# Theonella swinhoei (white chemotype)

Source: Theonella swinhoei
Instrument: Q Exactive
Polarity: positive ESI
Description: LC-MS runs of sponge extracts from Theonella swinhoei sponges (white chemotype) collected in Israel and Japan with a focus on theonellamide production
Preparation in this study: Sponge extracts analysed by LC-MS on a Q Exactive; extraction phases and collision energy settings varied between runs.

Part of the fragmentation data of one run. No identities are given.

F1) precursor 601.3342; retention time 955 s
	57.071 [0.028]
	71.086 [0.035]
	85.102 [0.027]
	95.086 [0.033]
	97.101 [0.029]
	98.985 [0.024]
	109.101 [0.025]
	155.010 [0.239]
	341.304 [1.000]
	342.308 [0.230]

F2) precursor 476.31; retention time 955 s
	120.966 [0.035]
	164.008 [0.025]
	184.073 [0.028]
	313.273 [0.062]
	415.221 [0.166]
	416.225 [0.048]
	419.253 [1.000]
	420.257 [0.241]
	433.232 [0.827]
	434.235 [0.208]

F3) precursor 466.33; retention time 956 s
	155.010 [0.085]
	168.078 [0.104]
	294.279 [0.076]
	294.315 [0.119]
	312.326 [0.079]
	313.273 [0.110]
	325.273 [1.000]
	326.277 [0.233]
	448.323 [0.062]
	466.328 [0.078]

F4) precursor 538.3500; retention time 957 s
	86.097 [0.052]
	104.107 [0.840]
	105.110 [0.035]
	184.073 [1.000]
	185.076 [0.053]
	321.244 [0.036]
	504.390 [0.098]
	520.335 [0.089]
	521.339 [0.029]
	538.347 [0.279]

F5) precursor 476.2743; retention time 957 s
	104.108 [0.013]
	120.966 [0.036]
	195.003 [0.016]
	313.273 [0.037]
	339.286 [0.038]
	415.221 [0.055]
	419.253 [1.000]
	420.256 [0.231]
	433.232 [0.313]
	434.236 [0.065]

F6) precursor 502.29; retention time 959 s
	104.071 [0.281]
	105.074 [0.063]
	313.273 [0.230]
	314.277 [0.050]
	325.274 [0.059]
	427.221 [0.240]
	428.225 [0.051]
	445.232 [1.000]
	446.235 [0.253]
	502.296 [0.055]

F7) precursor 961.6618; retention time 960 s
	86.097 [0.031]
	104.107 [0.553]
	105.111 [0.024]
	184.073 [1.000]
	185.077 [0.045]
	419.253 [0.029]
	490.328 [0.140]
	491.332 [0.031]
	508.339 [0.581]
	509.342 [0.138]

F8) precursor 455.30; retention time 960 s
	76.077 [0.069]
	92.107 [0.142]
	138.031 [0.033]
	155.010 [0.091]
	156.042 [0.246]
	282.278 [0.037]
	313.273 [1.000]
	314.276 [0.282]
	315.281 [0.030]
	317.220 [0.023]

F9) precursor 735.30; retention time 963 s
	97.029 [0.130]
	184.074 [0.053]
	237.010 [0.368]
	327.288 [0.154]
	328.294 [0.022]
	329.058 [0.054]
	391.012 [0.178]
	392.017 [0.018]
	409.023 [1.000]
	410.027 [0.087]

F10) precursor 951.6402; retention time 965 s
	104.107 [0.385]
	181.995 [0.136]
	184.073 [0.701]
	419.253 [0.099]
	437.267 [0.083]
	454.328 [1.000]
	455.333 [0.222]
	496.338 [0.132]
	497.337 [0.125]
	498.293 [0.245]

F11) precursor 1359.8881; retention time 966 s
	104.107 [0.022]
	454.327 [0.027]
	495.330 [0.036]
	691.437 [0.120]
	692.444 [0.027]
	887.553 [0.020]
	1075.643 [0.037]
	1076.659 [0.015]
	1133.698 [0.033]
	1359.888 [1.000]

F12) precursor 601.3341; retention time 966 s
	57.071 [0.024]
	71.086 [0.036]
	85.102 [0.025]
	95.086 [0.035]
	97.102 [0.026]
	98.985 [0.024]
	109.102 [0.028]
	155.010 [0.230]
	341.304 [1.000]
	342.308 [0.222]

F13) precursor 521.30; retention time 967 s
	86.097 [0.048]
	104.107 [0.452]
	105.110 [0.029]
	184.073 [1.000]
	185.077 [0.073]
	459.248 [0.075]
	477.258 [0.324]
	478.262 [0.111]
	502.329 [0.055]
	503.331 [0.025]

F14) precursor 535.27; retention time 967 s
	86.097 [0.012]
	104.107 [0.196]
	168.078 [0.052]
	184.073 [0.291]
	247.132 [0.029]
	329.173 [0.022]
	371.185 [0.059]
	393.336 [0.030]
	518.360 [0.031]
	535.270 [1.000]

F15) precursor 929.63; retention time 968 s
	104.108 [0.040]
	184.072 [0.013]
	419.252 [1.000]
	420.256 [0.181]
	471.247 [0.013]
	476.311 [0.301]
	477.313 [0.077]

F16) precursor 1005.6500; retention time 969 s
	104.107 [0.996]
	184.073 [1.000]
	185.076 [0.068]
	419.254 [0.080]
	471.247 [0.241]
	490.328 [0.117]
	501.304 [0.187]
	508.339 [0.620]
	509.344 [0.205]
	530.323 [0.184]

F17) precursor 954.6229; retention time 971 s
	104.107 [0.020]
	419.253 [1.000]
	420.256 [0.149]
	445.233 [0.024]
	476.310 [0.267]
	477.314 [0.053]
	501.302 [0.124]
	502.304 [0.029]

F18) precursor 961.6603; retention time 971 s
	86.097 [0.039]
	104.107 [0.744]
	105.111 [0.024]
	184.073 [1.000]
	185.077 [0.040]
	419.253 [0.025]
	490.329 [0.192]
	491.334 [0.046]
	508.339 [0.737]
	509.343 [0.186]

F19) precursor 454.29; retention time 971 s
	76.076 [0.339]
	131.994 [0.082]
	156.042 [1.000]
	313.272 [0.704]

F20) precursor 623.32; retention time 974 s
	92.106 [0.187]
	184.074 [0.231]
	203.052 [0.152]
	265.007 [0.319]
	283.018 [1.000]
	341.305 [0.517]
	342.308 [0.161]
	443.254 [0.631]
	444.256 [0.136]
	623.316 [0.469]

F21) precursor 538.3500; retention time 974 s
	86.097 [0.045]
	89.060 [0.018]
	104.107 [0.624]
	105.111 [0.019]
	184.073 [1.000]
	185.077 [0.047]
	247.205 [0.017]
	449.201 [0.093]
	497.288 [0.018]
	520.345 [0.026]

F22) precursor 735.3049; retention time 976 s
	92.106 [0.033]
	97.029 [0.190]
	184.074 [0.039]
	237.010 [0.495]
	327.289 [0.174]
	328.293 [0.023]
	329.057 [0.110]
	391.013 [0.172]
	409.023 [1.000]
	410.028 [0.090]

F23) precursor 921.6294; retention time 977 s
	104.107 [0.065]
	184.074 [0.050]
	313.273 [0.043]
	327.289 [0.189]
	328.292 [0.066]
	454.329 [1.000]
	455.333 [0.210]
	468.346 [0.071]
	471.247 [0.040]
	756.363 [0.040]

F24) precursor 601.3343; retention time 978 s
	57.071 [0.027]
	71.086 [0.044]
	85.102 [0.024]
	95.086 [0.042]
	97.102 [0.028]
	98.985 [0.028]
	155.010 [0.228]
	267.268 [0.024]
	341.304 [1.000]
	342.308 [0.216]

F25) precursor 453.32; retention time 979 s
	76.076 [0.205]
	98.985 [0.165]
	149.920 [0.129]
	156.042 [1.000]
	163.880 [0.101]
	173.021 [0.478]
	299.256 [0.126]
	313.273 [0.939]

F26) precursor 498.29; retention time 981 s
	104.107 [0.592]
	105.111 [0.149]
	155.010 [0.100]
	184.073 [1.000]
	185.077 [0.284]
	255.268 [0.096]
	325.273 [0.128]
	357.299 [0.250]
	437.265 [0.080]
	479.332 [0.122]

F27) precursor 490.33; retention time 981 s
	72.081 [0.080]
	120.966 [0.516]
	164.008 [0.771]
	327.289 [0.773]
	328.292 [0.179]
	431.253 [0.322]
	432.258 [0.071]
	433.230 [0.126]
	447.247 [1.000]
	448.251 [0.232]

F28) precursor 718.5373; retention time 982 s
	58.066 [0.125]
	81.070 [0.126]
	83.086 [0.124]
	95.086 [0.179]
	109.101 [0.094]
	239.236 [0.110]
	563.503 [1.000]
	564.506 [0.354]
	576.506 [0.242]
	577.514 [0.224]

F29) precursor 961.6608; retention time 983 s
	72.081 [0.028]
	104.107 [0.725]
	105.111 [0.028]
	184.073 [1.000]
	325.274 [0.053]
	419.251 [0.058]
	490.328 [0.141]
	491.331 [0.029]
	508.339 [0.586]
	509.342 [0.158]

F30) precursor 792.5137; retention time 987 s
	92.100 [0.050]
	184.074 [0.018]
	198.974 [0.070]
	419.197 [0.033]
	419.252 [1.000]
	420.255 [0.155]
	476.310 [0.223]
	477.315 [0.026]
	603.531 [0.202]
	604.537 [0.088]

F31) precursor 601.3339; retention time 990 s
	71.086 [0.033]
	85.102 [0.030]
	95.086 [0.040]
	97.102 [0.039]
	98.984 [0.039]
	109.102 [0.029]
	155.010 [0.229]
	267.268 [0.030]
	341.304 [1.000]
	342.308 [0.230]

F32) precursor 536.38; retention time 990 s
	104.107 [0.044]
	106.050 [0.043]
	118.050 [0.053]
	184.073 [0.082]
	268.299 [0.198]
	269.303 [0.039]
	356.315 [1.000]
	357.318 [0.226]
	374.326 [0.439]
	375.329 [0.126]

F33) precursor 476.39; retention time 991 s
	104.107 [0.032]
	339.287 [0.019]
	419.253 [1.000]
	420.256 [0.231]
	433.229 [0.015]
	476.394 [0.101]

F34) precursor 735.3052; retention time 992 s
	97.029 [0.275]
	184.073 [0.061]
	237.010 [0.650]
	327.289 [0.184]
	329.058 [0.194]
	391.012 [0.266]
	392.014 [0.037]
	409.023 [1.000]
	410.027 [0.086]
	547.469 [0.034]

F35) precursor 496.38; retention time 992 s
	86.097 [0.035]
	104.107 [0.487]
	105.111 [0.023]
	125.000 [0.011]
	184.073 [1.000]
	185.077 [0.051]
	299.257 [0.011]
	325.273 [0.034]
	478.329 [0.081]
	479.332 [0.031]

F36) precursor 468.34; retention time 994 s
	83.086 [0.021]
	95.086 [0.024]
	104.107 [0.045]
	109.101 [0.020]
	296.294 [0.029]
	313.273 [0.183]
	314.277 [0.047]
	327.289 [1.000]
	328.292 [0.257]
	468.347 [0.063]

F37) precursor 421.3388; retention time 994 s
	95.086 [0.048]
	126.053 [0.549]
	296.294 [0.110]
	318.276 [0.696]
	319.279 [0.182]
	341.267 [0.128]
	363.333 [0.778]
	364.338 [0.149]
	403.334 [0.040]
	421.340 [1.000]

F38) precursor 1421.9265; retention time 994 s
	104.107 [0.074]
	140.167 [0.038]
	222.155 [0.039]
	318.780 [0.040]
	691.461 [0.158]
	753.471 [0.291]
	1421.923 [1.000]

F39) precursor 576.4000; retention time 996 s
	81.070 [0.309]
	95.086 [0.465]
	104.107 [0.400]
	109.102 [0.325]
	129.055 [0.474]
	133.086 [0.336]
	184.073 [0.665]
	343.335 [0.409]
	435.383 [1.000]
	436.385 [0.320]

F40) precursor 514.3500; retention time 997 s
	104.071 [0.708]
	105.074 [0.028]
	122.081 [0.036]
	199.021 [0.021]
	325.273 [0.020]
	339.250 [1.000]

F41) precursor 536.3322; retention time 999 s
	85.029 [0.028]
	104.107 [0.099]
	184.073 [0.168]
	268.300 [0.027]
	346.171 [0.040]
	353.303 [0.034]
	356.315 [0.086]
	415.257 [0.047]
	433.268 [1.000]
	434.272 [0.249]

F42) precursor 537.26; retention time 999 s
	104.107 [0.167]
	184.073 [0.304]
	247.205 [0.036]
	353.303 [0.025]
	356.315 [0.049]
	415.257 [0.045]
	433.268 [1.000]
	434.272 [0.299]
	435.275 [0.054]
	537.264 [0.439]

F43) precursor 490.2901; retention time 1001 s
	72.081 [0.058]
	120.966 [0.111]
	164.008 [0.060]
	327.289 [0.152]
	415.221 [0.062]
	429.237 [0.175]
	431.253 [0.153]
	433.232 [0.232]
	447.247 [1.000]
	448.251 [0.247]

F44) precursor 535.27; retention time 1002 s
	104.107 [0.058]
	137.132 [0.031]
	184.073 [0.084]
	345.169 [0.127]
	346.172 [0.044]
	387.179 [0.027]
	415.258 [0.045]
	433.268 [1.000]
	477.258 [0.040]
	535.269 [0.238]

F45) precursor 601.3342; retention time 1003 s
	71.086 [0.045]
	83.086 [0.029]
	95.086 [0.040]
	97.102 [0.029]
	155.010 [0.233]
	267.268 [0.034]
	311.294 [0.030]
	341.305 [1.000]
	342.308 [0.237]
	352.357 [0.031]

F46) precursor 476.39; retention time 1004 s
	104.107 [0.050]
	119.086 [0.118]
	133.065 [0.039]
	135.080 [0.023]
	299.256 [0.013]
	339.286 [0.015]
	363.171 [0.014]
	419.253 [1.000]
	420.256 [0.226]
	476.394 [0.172]

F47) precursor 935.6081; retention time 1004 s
	155.011 [0.033]
	216.064 [0.031]
	296.295 [0.061]
	313.274 [0.030]
	327.289 [1.000]
	328.292 [0.179]
	407.255 [0.093]
	450.299 [0.115]
	451.302 [0.028]
	468.307 [0.084]

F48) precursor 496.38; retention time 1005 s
	86.097 [0.028]
	104.107 [0.487]
	105.111 [0.024]
	184.073 [1.000]
	185.077 [0.053]
	258.110 [0.015]
	313.273 [0.014]
	325.273 [0.025]
	478.328 [0.085]
	479.334 [0.025]

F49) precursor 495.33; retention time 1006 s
	72.081 [0.035]
	86.097 [0.037]
	104.107 [0.506]
	184.073 [1.000]
	258.110 [0.016]
	313.272 [0.013]
	325.273 [0.026]
	339.288 [0.039]
	340.292 [0.012]
	478.328 [0.115]

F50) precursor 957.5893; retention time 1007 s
	145.997 [0.020]
	164.008 [0.016]
	327.288 [0.043]
	429.237 [0.236]
	430.240 [0.044]
	447.247 [1.000]
	448.252 [0.161]
	490.289 [0.692]
	491.295 [0.115]
	512.272 [0.015]

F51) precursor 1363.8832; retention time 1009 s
	499.325 [0.028]
	512.275 [0.010]
	691.436 [0.094]
	695.433 [0.214]
	695.552 [0.011]
	696.439 [0.053]
	887.553 [0.038]
	888.551 [0.012]
	1167.782 [0.033]
	1363.884 [1.000]

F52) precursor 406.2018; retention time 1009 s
	95.086 [0.024]
	119.060 [0.025]
	119.086 [0.025]
	195.092 [0.041]
	212.118 [1.000]
	213.121 [0.135]
	281.190 [0.032]
	301.253 [0.044]
	313.144 [0.093]
	406.202 [0.224]

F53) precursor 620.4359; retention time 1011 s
	57.071 [0.288]
	73.029 [0.514]
	87.044 [0.190]
	89.060 [1.000]
	121.065 [0.146]
	133.086 [0.951]
	165.090 [0.164]
	177.112 [0.281]
	233.189 [0.239]
	277.216 [0.447]

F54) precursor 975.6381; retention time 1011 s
	86.097 [0.043]
	92.106 [0.082]
	104.107 [0.751]
	184.073 [1.000]
	447.251 [0.067]
	490.328 [0.210]
	507.272 [0.042]
	508.339 [0.763]
	509.342 [0.063]
	968.617 [0.040]

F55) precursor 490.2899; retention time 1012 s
	120.966 [0.065]
	145.998 [0.028]
	164.008 [0.028]
	195.003 [0.034]
	327.289 [0.104]
	429.237 [0.194]
	430.239 [0.044]
	447.247 [1.000]
	448.251 [0.260]
	490.287 [0.057]

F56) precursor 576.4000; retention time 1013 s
	89.060 [0.495]
	95.086 [0.366]
	104.107 [0.343]
	109.101 [0.348]
	129.055 [0.319]
	133.086 [0.418]
	184.073 [0.484]
	343.335 [0.386]
	435.383 [1.000]
	436.386 [0.322]

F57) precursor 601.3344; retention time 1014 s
	71.086 [0.045]
	85.102 [0.030]
	89.061 [0.034]
	95.086 [0.058]
	97.102 [0.036]
	98.985 [0.034]
	109.102 [0.039]
	155.010 [0.239]
	341.304 [1.000]
	342.308 [0.240]

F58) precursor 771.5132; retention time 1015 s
	109.101 [0.022]
	121.885 [0.019]
	195.003 [1.000]
	419.253 [0.193]
	420.257 [0.037]
	526.429 [0.019]
	575.159 [0.020]
	577.520 [0.105]
	578.521 [0.034]
	599.501 [0.021]

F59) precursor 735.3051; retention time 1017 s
	92.100 [0.059]
	97.029 [0.458]
	237.010 [1.000]
	327.289 [0.264]
	329.057 [0.444]
	379.257 [0.056]
	391.014 [0.420]
	409.023 [0.931]
	410.026 [0.047]
	735.303 [0.050]

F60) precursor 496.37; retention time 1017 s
	86.097 [0.040]
	104.107 [0.540]
	105.110 [0.023]
	125.000 [0.012]
	184.073 [1.000]
	185.077 [0.043]
	313.272 [0.012]
	325.273 [0.047]
	478.329 [0.094]
	479.331 [0.030]
